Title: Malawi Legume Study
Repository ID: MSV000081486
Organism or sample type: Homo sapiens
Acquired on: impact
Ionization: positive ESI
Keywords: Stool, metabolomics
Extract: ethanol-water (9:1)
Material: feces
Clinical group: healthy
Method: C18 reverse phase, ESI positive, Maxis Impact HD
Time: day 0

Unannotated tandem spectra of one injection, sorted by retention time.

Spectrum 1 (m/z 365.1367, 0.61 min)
# Product m/z	I
140.0668	8
152.0471	8
208.0983	7
236.8198	7
247.0763	7
258.0034	7
282.0737	7
307.9087	9
358.9440	7
365.1386	100

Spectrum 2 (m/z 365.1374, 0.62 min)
# Product m/z	I
100.0456	9
102.0196	10
103.0230	8
130.0912	9
147.1119	11
157.9934	14
168.0843	8
173.9846	9
210.0140	13
365.1358	100

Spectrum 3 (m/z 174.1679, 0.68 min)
# Product m/z	I
85.0668	7
89.1077	4
114.0938	4
128.0743	4
156.1381	100
157.1476	5
174.1704	25

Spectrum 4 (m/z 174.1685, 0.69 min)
# Product m/z	I
85.0624	6
114.0927	7
156.0953	4
156.1394	100
157.1416	17
174.1702	18

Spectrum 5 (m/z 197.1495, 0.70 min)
# Product m/z	I
85.0659	7
95.0602	100
96.0608	7
105.0682	5
112.0873	75
113.0871	5
178.1357	12
179.1385	6
190.9679	7
197.1497	25

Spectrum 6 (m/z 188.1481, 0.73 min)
# Product m/z	I
86.0969	45
87.0962	7
102.9680	7
128.1080	73
145.1333	100
163.9394	7
165.0458	4
169.1356	5
180.0173	5
188.1453	14

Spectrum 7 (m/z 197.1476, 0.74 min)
# Product m/z	I
85.0658	3
95.0609	100
96.0634	6
112.0871	95
113.0894	7
178.1344	24
179.1364	5
197.1486	42

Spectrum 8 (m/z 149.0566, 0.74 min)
# Product m/z	I
82.9659	12
105.0345	100
119.0278	21
122.0222	18
130.0391	16
132.0999	17

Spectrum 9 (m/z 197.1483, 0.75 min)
# Product m/z	I
85.0662	5
95.0606	84
96.0648	5
102.0922	2
112.0871	100
113.0881	2
178.1346	33
190.9607	4
197.1487	61

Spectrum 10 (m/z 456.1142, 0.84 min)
# Product m/z	I
153.9475	14
170.0280	16
170.9778	21
171.9556	24
188.9860	34
189.9720	28
268.9388	16
272.0432	19
351.0199	19
433.0987	100

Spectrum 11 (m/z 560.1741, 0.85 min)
# Product m/z	I
122.0951	30
197.0948	5
199.0876	6
202.0177	7
202.0511	100
203.0540	7
220.0609	36
268.9413	7
381.1084	24
382.1123	9

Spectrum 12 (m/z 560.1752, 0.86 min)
# Product m/z	I
83.0865	13
122.0948	19
202.0512	100
203.0520	8
220.0633	24
250.9285	6
301.1569	10
381.0704	8
381.1119	45
382.1144	9

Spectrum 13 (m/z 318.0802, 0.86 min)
# Product m/z	I
135.9382	28
149.0612	37
150.0620	38
172.0419	50
254.0389	41
272.0501	100
290.0575	64
295.0623	75
311.0396	20
313.0695	42

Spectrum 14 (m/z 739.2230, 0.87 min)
# Product m/z	I
122.0938	21
148.0614	15
202.0503	72
220.0624	18
381.1118	100
393.0486	14
398.0800	14
498.1211	10
560.1737	11
562.1811	13

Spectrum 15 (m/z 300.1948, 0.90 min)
# Product m/z	I
153.9492	7
172.0647	8
173.9569	6
187.1080	15
254.0428	9
272.0483	100
273.0520	9
290.0605	36
295.0649	35
296.0603	13

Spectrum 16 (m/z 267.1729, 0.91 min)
# Product m/z	I
112.0871	28
122.0683	4
128.1000	6
137.0614	39
138.0631	9
179.0705	6
250.1441	34
251.1286	5
251.1507	11
267.1751	100

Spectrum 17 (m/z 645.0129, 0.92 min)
# Product m/z	I
123.0796	20
149.0581	45
168.0766	25
169.0919	23
276.0680	28
437.6595	20
505.0666	26
520.5125	21
596.4736	41
645.0107	100

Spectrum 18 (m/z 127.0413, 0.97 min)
# Product m/z	I
80.0546	5
82.0658	5
84.9617	20
104.9732	6
127.0395	100

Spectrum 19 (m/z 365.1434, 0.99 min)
# Product m/z	I
165.0584	6
213.0146	6
214.9741	7
278.1173	7
320.8539	6
358.0697	6
360.9040	6
363.1964	6
363.2157	6
365.1382	100

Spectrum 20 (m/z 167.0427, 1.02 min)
# Product m/z	I
84.9587	100
102.9797	14
107.0489	8
124.0860	8
125.0664	8
125.9859	16
143.9958	14
149.0267	8
162.0053	31
163.0350	8

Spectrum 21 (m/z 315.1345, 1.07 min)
# Product m/z	I
105.0335	15
149.0596	100
150.0648	10
165.1009	3
219.0692	3
247.0464	3
250.1171	3
251.1173	3
255.1277	3
293.0837	2

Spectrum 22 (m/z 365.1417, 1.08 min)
# Product m/z	I
153.9874	6
165.9686	9
202.9819	6
258.9310	7
274.0018	7
274.1134	7
339.2227	11
355.2095	7
361.9020	10
365.1372	100

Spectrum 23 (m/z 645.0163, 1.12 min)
# Product m/z	I
245.0321	33
272.9943	32
329.9101	32
333.9313	37
337.1038	100
348.9602	33
358.8916	38
405.3080	41
482.3808	57
501.7914	39

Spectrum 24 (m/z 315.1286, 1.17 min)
# Product m/z	I
105.0314	11
149.0592	100
150.0640	20
151.0168	2
177.0186	2
221.9820	2
222.8806	2
258.0323	3
290.0855	3
295.9087	3

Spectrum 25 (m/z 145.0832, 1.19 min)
# Product m/z	I
84.9593	45
99.0460	32
102.9744	26
116.9958	21
117.0696	43
119.0188	32
122.0236	27
142.9831	25
143.0738	72
145.0829	100

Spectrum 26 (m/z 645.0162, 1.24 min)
# Product m/z	I
204.9929	53
294.8715	60
337.0676	51
345.9990	100
373.4478	78
385.9726	73
414.9282	53
457.2420	53
476.4912	53
592.1636	53

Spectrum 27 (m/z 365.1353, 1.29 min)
# Product m/z	I
110.9785	8
123.0799	9
133.1039	8
193.0281	12
231.0306	12
318.0859	9
319.1982	10
339.0382	8
343.8797	8
365.1346	100

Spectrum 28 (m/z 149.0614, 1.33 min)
# Product m/z	I
88.9517	5
104.0058	5
104.9814	4
105.0341	23
118.9999	6
121.1050	4
122.0196	5
125.0281	6
130.0874	5
149.0592	100

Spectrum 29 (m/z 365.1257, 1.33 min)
# Product m/z	I
84.0811	46
191.0374	54
200.1314	100
263.9903	48
268.9709	57
287.7205	50
293.1789	50
340.1436	50
345.0834	73
359.2442	50

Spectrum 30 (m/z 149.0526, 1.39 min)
# Product m/z	I
84.0432	16
105.0347	100
119.0891	20
128.0245	17
143.0455	15
143.9043	11

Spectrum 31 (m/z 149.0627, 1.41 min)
# Product m/z	I
105.0346	19
112.0755	6
121.0642	4
124.9893	6
149.0593	100

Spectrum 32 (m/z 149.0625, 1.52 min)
# Product m/z	I
78.0402	4
80.0335	4
84.9610	4
95.0490	4
97.9904	4
102.0565	4
105.0340	22
128.0172	6
147.0310	4
149.0596	100

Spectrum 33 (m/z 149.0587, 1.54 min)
# Product m/z	I
98.9557	4
105.0339	12
115.0304	5
122.0184	3
130.0830	3
132.0064	5
133.1020	4
137.9689	5
140.9425	3
149.0597	100

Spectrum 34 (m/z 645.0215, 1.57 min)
# Product m/z	I
131.0893	61
349.0933	100
409.0959	59
431.9719	50
452.9211	52
453.9327	59
457.0239	85
459.7133	56
512.1543	80
645.0204	96

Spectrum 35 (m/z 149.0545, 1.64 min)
# Product m/z	I
77.0375	33
104.0530	51
105.0343	100
131.8365	47

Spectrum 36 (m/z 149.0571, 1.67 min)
# Product m/z	I
84.0439	64
90.9071	29
104.0488	36
105.0339	100
113.0365	39
121.0214	29
128.0135	40

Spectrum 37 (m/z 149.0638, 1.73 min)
# Product m/z	I
86.9718	3
87.0218	7
105.0330	10
126.0142	5
126.0460	4
130.0095	4
132.0057	13
149.0610	100

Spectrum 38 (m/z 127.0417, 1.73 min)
# Product m/z	I
84.9592	12
85.9648	6
102.9719	6
109.0290	8
127.0388	100

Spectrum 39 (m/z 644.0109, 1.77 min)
# Product m/z	I
286.9091	9
416.7467	9
467.2469	12
489.9141	11
527.5457	11
532.3806	10
549.0402	10
555.0200	11
608.4677	9
644.0086	100

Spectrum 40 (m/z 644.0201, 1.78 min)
# Product m/z	I
333.8804	6
363.1609	6
445.8658	6
500.8938	6
508.9289	6
540.9102	6
564.7774	6
602.0307	6
641.0221	10
644.0128	100

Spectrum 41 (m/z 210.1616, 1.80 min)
# Product m/z	I
95.0591	24
112.0847	7
127.1622	7
149.0594	16
150.0877	8
151.1207	6
173.0364	7
192.1485	16
195.0291	8
210.1617	100

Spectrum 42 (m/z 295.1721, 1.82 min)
# Product m/z	I
136.0748	100
137.0785	9
138.0679	8
150.0771	22
161.0127	8
178.0518	9
219.0235	8
241.0492	11
255.0598	11
277.1252	7

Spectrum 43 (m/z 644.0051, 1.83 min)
# Product m/z	I
242.9088	10
310.9149	8
339.1527	10
355.2158	8
359.9616	10
380.0690	9
417.3962	9
429.0518	8
473.0222	10
644.0108	100

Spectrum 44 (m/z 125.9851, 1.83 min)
# Product m/z	I
81.0343	7
81.0711	9
84.0456	22
84.9599	100
108.0462	8
125.9854	12

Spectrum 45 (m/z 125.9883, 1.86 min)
# Product m/z	I
84.9601	100
102.9714	33
120.9822	8
121.9830	10

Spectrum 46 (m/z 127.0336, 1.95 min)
# Product m/z	I
84.9599	100
90.9029	11
115.0004	13

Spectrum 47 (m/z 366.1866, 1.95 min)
# Product m/z	I
127.0124	65
189.0794	100
215.0600	48
217.0914	72
255.9999	69
275.9557	56
288.9653	70
307.0189	50
312.2029	57
321.6616	54

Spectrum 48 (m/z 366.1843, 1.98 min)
# Product m/z	I
86.0964	65
99.0418	98
126.0559	67
143.0892	61
187.1071	100
233.9525	63
243.1063	98
300.9480	61
311.9208	71
357.7234	67

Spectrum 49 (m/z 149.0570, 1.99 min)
# Product m/z	I
105.0320	11
106.0358	8
122.0207	5
128.0318	5
135.1001	3
140.9512	3
149.0604	100

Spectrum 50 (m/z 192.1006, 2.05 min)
# Product m/z	I
131.9643	7
134.0648	7
135.0452	23
154.9432	6
158.0772	6
159.0692	8
162.8673	11
167.9769	6
180.0574	9
192.1030	100

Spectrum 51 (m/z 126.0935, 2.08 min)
# Product m/z	I
84.9605	100
90.0000	14
99.0809	16
102.9716	52
108.0395	27
109.0242	17
109.0626	12
120.9685	14
120.9823	14
126.0923	51

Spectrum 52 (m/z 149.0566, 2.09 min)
# Product m/z	I
78.0409	3
104.0073	4
105.0342	11
108.0241	4
116.0261	2
124.0414	3
132.0004	3
133.0296	2
138.0099	2
149.0596	100

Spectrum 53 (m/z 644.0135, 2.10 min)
# Product m/z	I
255.0154	7
257.0368	7
397.3855	9
432.1726	7
481.9819	8
509.1758	8
592.0447	8
641.0292	10
641.5210	12
644.0212	100

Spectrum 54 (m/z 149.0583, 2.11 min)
# Product m/z	I
78.0395	2
89.9394	2
91.0474	3
93.0330	3
97.0061	2
105.0353	14
106.0156	2
123.0915	2
131.9998	4
149.0609	100

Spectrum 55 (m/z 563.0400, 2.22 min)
# Product m/z	I
143.0510	11
213.1217	10
271.0470	13
293.0162	100
294.0175	22
295.0179	26
295.1620	14
301.0414	10
311.0186	10
349.1119	10

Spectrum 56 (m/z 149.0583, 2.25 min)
# Product m/z	I
79.9409	5
99.0041	5
102.0107	5
105.0331	14
106.0369	6
114.0966	7
130.0076	4
135.0471	3
149.0583	100

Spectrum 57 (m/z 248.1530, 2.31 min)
# Product m/z	I
113.0672	8
119.0492	16
155.1178	34
212.1776	19
225.0917	100
226.0630	17
226.0883	10
227.1489	26
229.2014	35
248.1554	80

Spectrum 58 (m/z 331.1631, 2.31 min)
# Product m/z	I
91.0571	7
130.0643	10
149.0575	100
150.0647	11
158.0601	7
243.1719	6
268.9982	8
288.9980	6
316.1594	7
331.1661	56

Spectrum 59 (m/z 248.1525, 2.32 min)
# Product m/z	I
84.0818	7
112.1103	15
118.0868	7
155.1193	20
225.0913	100
226.0975	19
229.2055	35
239.1131	7
240.1430	14
248.1541	75

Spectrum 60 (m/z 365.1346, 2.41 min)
# Product m/z	I
201.1232	63
220.1335	60
233.1511	85
250.0806	63
278.0546	77
300.1336	65
320.9084	56
321.1548	58
330.0282	100
363.1677	65

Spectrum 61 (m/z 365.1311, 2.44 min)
# Product m/z	I
127.0437	68
136.0728	84
141.1016	84
184.0326	74
195.1178	68
222.9826	71
250.0134	100
257.1069	66
283.0515	82
345.1556	68

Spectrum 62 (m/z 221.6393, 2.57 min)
# Product m/z	I
107.0500	100
119.0517	4
119.9509	5
121.0638	10
174.0960	4
185.9904	5
197.0075	5
199.0943	5
206.1174	36
207.1211	10

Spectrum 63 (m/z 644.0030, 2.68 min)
# Product m/z	I
140.0696	12
298.9558	10
313.1096	9
316.1478	8
357.1445	8
425.2321	9
485.0579	16
522.0858	10
640.0350	8
644.0043	100

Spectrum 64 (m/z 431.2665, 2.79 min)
# Product m/z	I
203.1529	8
208.1194	8
248.1522	9
304.1168	10
305.1186	11
306.1795	18
307.1887	39
308.1970	11
429.2006	9
431.2677	100

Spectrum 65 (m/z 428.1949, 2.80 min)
# Product m/z	I
195.1101	14
199.0837	13
203.1549	11
221.1276	12
227.0814	11
244.0946	14
304.1145	100
305.1238	37
307.1880	40
428.1984	43

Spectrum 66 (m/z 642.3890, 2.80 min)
# Product m/z	I
168.0735	41
197.1302	42
214.1515	53
239.0384	36
338.1096	36
413.0927	38
429.3831	37
520.0564	42
602.0403	48
642.3836	100

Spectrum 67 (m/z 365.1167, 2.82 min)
# Product m/z	I
122.0611	70
157.0637	100
166.9784	94
203.0836	70
219.0036	89
222.1175	68
270.0646	70
305.0938	74
326.8314	79
357.9709	68

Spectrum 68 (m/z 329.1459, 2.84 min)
# Product m/z	I
102.0624	9
120.0723	9
149.0594	50
176.9673	14
212.1774	9
218.0987	14
246.0233	9
327.1354	10
327.2070	11
329.1498	100

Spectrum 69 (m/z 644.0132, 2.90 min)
# Product m/z	I
212.0726	11
244.1061	14
297.9911	12
319.1373	11
323.0294	11
337.0990	15
338.1189	12
393.9789	14
433.6940	11
644.0120	100

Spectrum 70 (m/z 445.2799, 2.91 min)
# Product m/z	I
167.0961	8
180.1010	10
194.1029	6
207.1172	7
208.1154	6
221.1298	15
276.2095	5
321.2032	36
427.1746	6
445.2824	100

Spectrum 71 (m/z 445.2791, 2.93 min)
# Product m/z	I
140.0699	7
166.0898	7
180.1024	14
221.1304	10
248.1698	7
303.1691	11
321.2014	9
358.1792	6
443.3285	10
445.2844	100

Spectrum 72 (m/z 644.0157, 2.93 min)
# Product m/z	I
130.0481	78
157.1231	84
245.1168	71
315.1743	100
319.1350	69
327.1279	76
388.9229	89
404.0442	84
512.0186	78
557.5347	80

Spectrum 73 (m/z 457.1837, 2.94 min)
# Product m/z	I
147.1011	8
164.0679	19
171.1016	9
297.0795	9
314.0927	14
332.0995	100
333.0803	12
333.1023	9
398.3553	10
454.2367	8

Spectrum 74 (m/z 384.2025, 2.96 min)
# Product m/z	I
86.1018	14
215.0803	13
260.1268	100
261.1332	17
306.9047	11
329.2133	14
331.2112	11
359.1903	13
382.1997	10
384.2037	75

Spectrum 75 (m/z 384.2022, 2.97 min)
# Product m/z	I
125.0981	6
187.0974	7
215.1307	8
217.0958	10
259.1160	8
260.1255	100
261.1353	20
355.9617	6
361.1980	9
384.2024	75

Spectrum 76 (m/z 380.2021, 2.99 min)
# Product m/z	I
179.0964	13
180.1023	100
181.1028	16
260.1310	30
298.1642	13
302.1548	12
303.1680	55
304.1837	25
331.2130	12
340.9834	9

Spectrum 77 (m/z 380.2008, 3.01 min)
# Product m/z	I
86.0989	12
124.0770	16
180.1012	100
183.1502	20
259.0067	10
260.1265	16
297.1027	14
301.1478	9
303.1726	76
304.1739	11

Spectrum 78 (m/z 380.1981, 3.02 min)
# Product m/z	I
124.0756	16
159.0647	11
180.1033	98
183.1480	23
219.1507	10
303.0513	13
303.1338	11
303.1698	100
304.1733	44
370.3311	9

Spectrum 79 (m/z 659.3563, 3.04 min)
# Product m/z	I
157.0622	27
226.1556	17
228.0754	14
229.1538	80
295.1770	19
305.1474	12
337.1043	18
376.2267	12
454.2429	13
659.3496	100

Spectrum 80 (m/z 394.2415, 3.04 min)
# Product m/z	I
157.0935	14
213.1079	27
226.1210	37
229.1487	14
266.1679	16
271.1221	100
272.1320	34
328.6842	16
360.2151	15
394.2439	50

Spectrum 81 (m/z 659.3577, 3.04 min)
# Product m/z	I
157.0625	16
226.1564	11
228.1000	22
229.1554	38
230.1477	8
246.1080	13
333.1330	15
337.1053	13
650.3536	8
659.3602	100

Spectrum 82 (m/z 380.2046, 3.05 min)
# Product m/z	I
137.1002	11
167.0913	12
180.1006	100
181.1117	15
186.1046	13
207.0503	13
233.0845	10
259.1327	30
303.1660	98
304.1736	14

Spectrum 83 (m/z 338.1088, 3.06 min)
# Product m/z	I
105.0326	7
124.0765	32
136.0787	7
149.0618	7
164.0727	45
182.0812	86
183.0852	23
186.1287	7
333.0208	7
338.1099	100

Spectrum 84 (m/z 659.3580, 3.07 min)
# Product m/z	I
175.0751	12
226.1586	30
228.0960	21
229.1538	46
297.2351	10
333.1419	25
337.1053	11
376.2221	14
493.2847	11
659.3578	100

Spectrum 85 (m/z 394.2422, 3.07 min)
# Product m/z	I
120.0793	34
129.1010	24
208.1013	16
229.1575	69
271.1361	17
280.1646	16
296.9816	16
325.2257	25
328.6957	62
394.2409	100

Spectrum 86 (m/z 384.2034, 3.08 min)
# Product m/z	I
184.0873	7
185.0890	9
187.0988	7
201.0752	7
244.1124	8
258.1189	8
259.1297	55
260.1275	100
261.1335	19
384.2075	56

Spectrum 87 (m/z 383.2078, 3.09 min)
# Product m/z	I
201.1138	9
216.0872	7
253.2370	7
259.1323	100
260.1265	76
261.1330	14
269.0539	7
311.0703	8
381.1229	8
383.2088	79

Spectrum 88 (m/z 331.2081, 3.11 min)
# Product m/z	I
125.0863	7
145.0490	7
149.0614	97
150.0631	17
191.0651	7
213.1318	9
264.9605	7
273.1184	8
288.2165	7
331.2118	100

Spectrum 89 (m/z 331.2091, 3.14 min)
# Product m/z	I
115.0562	7
123.0537	4
149.0589	46
149.1384	4
150.0629	4
161.0664	5
190.1990	4
225.0404	4
329.1940	6
331.2103	100

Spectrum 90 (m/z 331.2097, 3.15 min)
# Product m/z	I
86.0939	4
109.1000	3
149.0604	36
150.0619	9
163.0756	3
165.0560	5
165.1122	3
190.1153	3
329.1955	8
331.2096	100

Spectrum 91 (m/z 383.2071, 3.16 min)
# Product m/z	I
119.0039	7
241.1592	10
243.1163	7
258.0992	7
258.1252	7
259.0875	7
259.1309	100
260.1316	17
308.0283	6
348.9550	9

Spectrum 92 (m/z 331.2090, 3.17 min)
# Product m/z	I
105.0322	5
116.9829	4
149.0586	39
151.0712	7
193.1012	4
206.0626	5
216.0378	4
222.1328	3
329.1957	10
331.2090	100

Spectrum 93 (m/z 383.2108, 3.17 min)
# Product m/z	I
159.0898	8
187.1043	9
199.1075	8
258.1216	17
259.1318	100
260.1295	14
285.1221	8
289.0750	7
321.1680	7
383.2103	79

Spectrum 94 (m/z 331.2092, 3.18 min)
# Product m/z	I
149.0601	40
150.0630	4
153.0589	2
225.1496	2
259.9601	2
308.1930	2
315.1185	2
319.3035	2
329.1940	12
331.2083	100

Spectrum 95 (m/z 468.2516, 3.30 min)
# Product m/z	I
159.0907	17
180.0986	17
197.1017	15
212.1328	12
283.1386	13
285.1582	35
343.1631	23
344.1746	100
345.1768	19
468.2507	100

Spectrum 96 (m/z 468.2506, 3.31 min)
# Product m/z	I
211.1241	21
212.1284	15
269.1252	15
271.1462	23
285.1582	24
343.1629	22
344.1230	12
344.1759	100
345.1742	20
468.2495	68

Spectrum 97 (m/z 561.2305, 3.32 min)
# Product m/z	I
200.1602	10
240.9368	10
274.1148	14
325.1268	11
396.2477	10
405.7492	11
424.2500	10
425.2196	11
558.2097	13
561.2314	100

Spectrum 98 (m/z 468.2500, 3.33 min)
# Product m/z	I
212.1268	6
225.1384	5
269.1277	5
285.1619	11
286.1631	8
343.1678	14
344.1357	7
344.1736	49
345.1759	15
468.2473	100

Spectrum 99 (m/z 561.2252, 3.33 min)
# Product m/z	I
144.0720	12
153.0634	11
202.0898	33
229.1672	14
243.1474	12
256.9917	16
460.2087	13
501.1623	11
559.3478	17
561.2291	100

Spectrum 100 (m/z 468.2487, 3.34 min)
# Product m/z	I
211.1219	7
269.1269	7
270.1331	7
285.1619	15
303.1748	6
343.1685	10
344.1269	6
344.1718	61
345.1770	15
468.2514	100

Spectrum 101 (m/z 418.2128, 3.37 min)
# Product m/z	I
104.0438	8
109.1037	7
125.0778	6
236.1333	8
247.1474	7
279.9566	7
294.1370	100
295.1383	32
416.2655	6
418.2160	74

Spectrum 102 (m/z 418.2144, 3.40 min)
# Product m/z	I
118.0672	5
219.0988	8
235.1229	9
250.1427	5
294.0997	7
294.1358	100
295.1425	26
304.1707	4
380.2579	5
418.2157	84

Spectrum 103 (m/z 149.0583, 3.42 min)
# Product m/z	I
97.0279	3
99.0061	4
102.0165	3
105.0337	28
105.0713	4
130.0816	3
149.0603	100

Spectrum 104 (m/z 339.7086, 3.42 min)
# Product m/z	I
110.0605	5
125.0847	5
136.0768	7
163.0760	10
191.0893	5
256.0959	6
287.1659	6
315.1478	8
338.1113	100
339.7110	13

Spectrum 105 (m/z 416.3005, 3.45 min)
# Product m/z	I
233.1077	9
234.1157	9
235.1169	12
249.1416	9
275.1399	8
293.1253	9
294.1362	100
295.1381	30
413.7312	10
416.3026	77

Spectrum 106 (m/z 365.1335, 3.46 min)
# Product m/z	I
109.0692	9
124.0773	11
141.0570	7
199.1053	9
233.1355	12
238.1035	9
263.0679	8
311.1700	9
333.0965	11
365.1373	100

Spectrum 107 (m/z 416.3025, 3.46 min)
# Product m/z	I
182.0866	7
220.1006	7
233.1051	10
234.1164	13
235.1221	12
247.0898	7
249.1327	13
251.1201	6
294.1385	100
295.1437	16

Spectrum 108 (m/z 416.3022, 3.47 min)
# Product m/z	I
121.0945	6
149.0648	7
219.0928	7
235.1266	8
249.1435	7
284.9942	8
294.1364	100
295.1389	10
321.2059	7
416.3022	89

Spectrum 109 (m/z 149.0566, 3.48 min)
# Product m/z	I
104.0079	20
105.0344	100
130.0874	19
132.0008	19
146.9943	20

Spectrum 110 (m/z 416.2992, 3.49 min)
# Product m/z	I
122.0742	5
161.0815	6
219.0148	6
233.1068	6
290.1581	6
294.1392	37
295.1366	9
303.9191	5
396.0468	7
416.3000	100

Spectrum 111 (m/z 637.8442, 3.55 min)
# Product m/z	I
180.1019	12
185.1608	16
229.1542	100
279.1520	16
331.1583	13
355.1655	13
408.2552	13
418.2138	13
545.2978	28
583.3063	39

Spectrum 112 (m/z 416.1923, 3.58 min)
# Product m/z	I
124.0760	15
129.1074	12
160.0786	12
173.0442	11
180.1034	15
200.0587	12
202.0869	16
290.1050	100
292.1151	23
416.1971	25

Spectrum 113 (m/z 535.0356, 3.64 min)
# Product m/z	I
183.9500	13
188.0758	34
201.9651	12
278.9842	11
293.9569	20
302.9849	80
303.9880	14
348.9720	41
349.9818	12
535.0329	100

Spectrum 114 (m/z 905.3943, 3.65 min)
# Product m/z	I
313.1524	9
512.2349	9
645.3130	9
661.2449	9
768.3104	11
847.3563	9
876.2272	11
883.3410	9
901.4081	11
905.3921	100

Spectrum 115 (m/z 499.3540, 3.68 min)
# Product m/z	I
151.1103	6
216.1418	10
243.1399	12
259.2056	12
266.1921	7
288.8464	10
331.1920	7
355.1465	8
376.1693	7
499.3563	100

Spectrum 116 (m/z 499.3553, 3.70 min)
# Product m/z	I
87.0226	6
125.0848	5
160.1357	7
201.1229	6
243.1200	7
281.2209	7
342.1895	7
351.0598	6
429.8610	6
499.3527	100

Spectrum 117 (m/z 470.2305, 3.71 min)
# Product m/z	I
262.0469	16
285.1600	18
309.1346	21
324.1358	16
344.1721	21
345.1448	100
346.1409	24
346.1822	22
468.2459	46
470.2317	63

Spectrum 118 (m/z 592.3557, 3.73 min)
# Product m/z	I
164.0717	3
211.1245	3
343.1658	100
344.1692	23
345.1714	3
466.2334	5
467.2395	4
